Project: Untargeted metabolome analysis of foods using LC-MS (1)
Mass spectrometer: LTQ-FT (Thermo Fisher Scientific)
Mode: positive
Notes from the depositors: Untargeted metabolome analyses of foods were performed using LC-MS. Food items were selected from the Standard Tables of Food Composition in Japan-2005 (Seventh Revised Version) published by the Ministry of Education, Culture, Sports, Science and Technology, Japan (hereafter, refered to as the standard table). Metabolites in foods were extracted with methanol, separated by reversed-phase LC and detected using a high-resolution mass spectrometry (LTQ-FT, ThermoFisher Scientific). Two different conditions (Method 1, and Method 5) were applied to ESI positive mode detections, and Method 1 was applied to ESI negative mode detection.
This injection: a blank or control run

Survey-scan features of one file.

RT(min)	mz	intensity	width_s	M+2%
74.95	394.570	2.5e3	8	-
74.95	360.238	2.4e3	24	-
74.95	295.226	2.4e3	30	-
74.99	690.499	5.1e3	19	-
74.99	440.267	3.9e3	30	-
74.99	460.341	2.6e3	22	-
74.99	413.233	2.4e3	30	-
75.02	297.242	4.2e3	24	-
75.02	249.206	3.3e3	36	-
75.09	327.271	5.0e3	16	-
75.09	365.272	2.8e3	117	-
75.09	920.691	2.6e3	6	-
75.13	376.287	3.9e3	72	-
75.20	345.282	2.3e3	51	-
75.26	327.271	5.0e3	23	-
75.26	424.936	3.9e3	21	-
75.30	789.154	5.1e3	94	-
75.30	552.412	4.8e3	21	-
75.30	422.256	2.8e3	59	-
75.30	502.194	2.5e3	25	-
75.33	1380.976	3.6e3	23	-
75.37	552.425	4.6e3	34	-
75.37	360.274	3.9e3	102	-
75.37	424.946	3.7e3	30	-
75.37	920.698	3.0e3	13	-
75.37	502.209	2.7e3	15	-
75.40	249.206	3.6e3	65	-
75.44	789.142	4.5e3	11	-
75.44	1104.796	2.6e3	23	-
75.47	920.675	2.7e3	40	-
75.47	198.185	2.4e3	45	-
75.51	552.420	3.7e3	42	-
75.51	378.248	3.7e3	152	-
75.51	394.593	3.3e3	32	-
75.51	257.193	2.5e3	48	-
75.55	311.221	5.8e3	15	-
75.55	789.188	4.9e3	13	-
75.55	552.439	4.5e3	13	-
75.55	424.955	3.8e3	13	-
75.55	1381.030	3.6e3	21	-
